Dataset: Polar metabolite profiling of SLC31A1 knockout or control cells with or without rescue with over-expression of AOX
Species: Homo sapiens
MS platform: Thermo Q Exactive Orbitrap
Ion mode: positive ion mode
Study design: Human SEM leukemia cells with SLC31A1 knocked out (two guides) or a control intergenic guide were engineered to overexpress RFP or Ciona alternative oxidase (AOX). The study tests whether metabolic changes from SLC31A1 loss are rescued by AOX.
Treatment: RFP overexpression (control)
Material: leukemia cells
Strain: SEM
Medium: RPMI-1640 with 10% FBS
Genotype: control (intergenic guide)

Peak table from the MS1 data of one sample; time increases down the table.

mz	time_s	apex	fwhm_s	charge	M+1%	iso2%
308.279	173	2.8e4	17	-	-	-
139.123	174	1.5e5	115	-	-	-
198.076	174	1.2e5	24	-	-	-
142.123	174	1.0e5	35	-	-	-
172.116	174	6.8e4	96	-	-	-
128.071	174	6.5e4	114	-	-	-
253.128	174	5.6e4	22	-	-	-
215.139	174	5.3e4	40	-	-	-
123.040	174	3.9e4	41	-	-	-
258.097	174	3.9e4	24	-	-	-
286.248	174	3.8e4	17	-	-	-
125.096	174	3.0e4	11	-	-	-
170.092	176	9.0e4	14	-	-	-
167.093	176	7.3e4	11	-	-	-
393.158	176	5.8e4	12	-	-	-
157.097	176	5.7e4	12	-	-	-
208.118	176	4.2e4	12	-	-	-
942.813	176	3.9e4	8	-	-	-
498.879	177	2.5e5	23	1	17	26
192.087	177	2.2e5	12	-	-	-
243.112	177	1.5e5	12	-	-	-
144.066	177	7.7e4	51	-	-	-
472.914	177	5.8e4	14	-	-	-
496.339	177	4.9e4	34	-	-	-
96.044	177	4.3e4	18	-	-	-
251.047	177	4.0e4	106	-	-	-
130.086	179	2.3e5	23	-	-	-
218.102	179	1.8e5	27	-	-	-
336.109	179	1.1e5	31	-	-	-
240.086	179	7.9e4	30	-	-	-
90.091	179	5.0e4	80	-	-	-
662.018	179	4.5e4	12	-	-	-
250.063	179	4.4e4	8	-	-	-
250.093	179	4.3e4	10	-	-	-
378.986	179	4.1e4	20	-	-	-
200.092	179	3.3e4	22	-	-	-
313.102	180	1.4e5	17	-	-	-
346.215	180	3.8e4	24	-	-	-
191.164	180	3.6e4	29	-	-	-
207.018	180	3.1e4	9	-	-	-
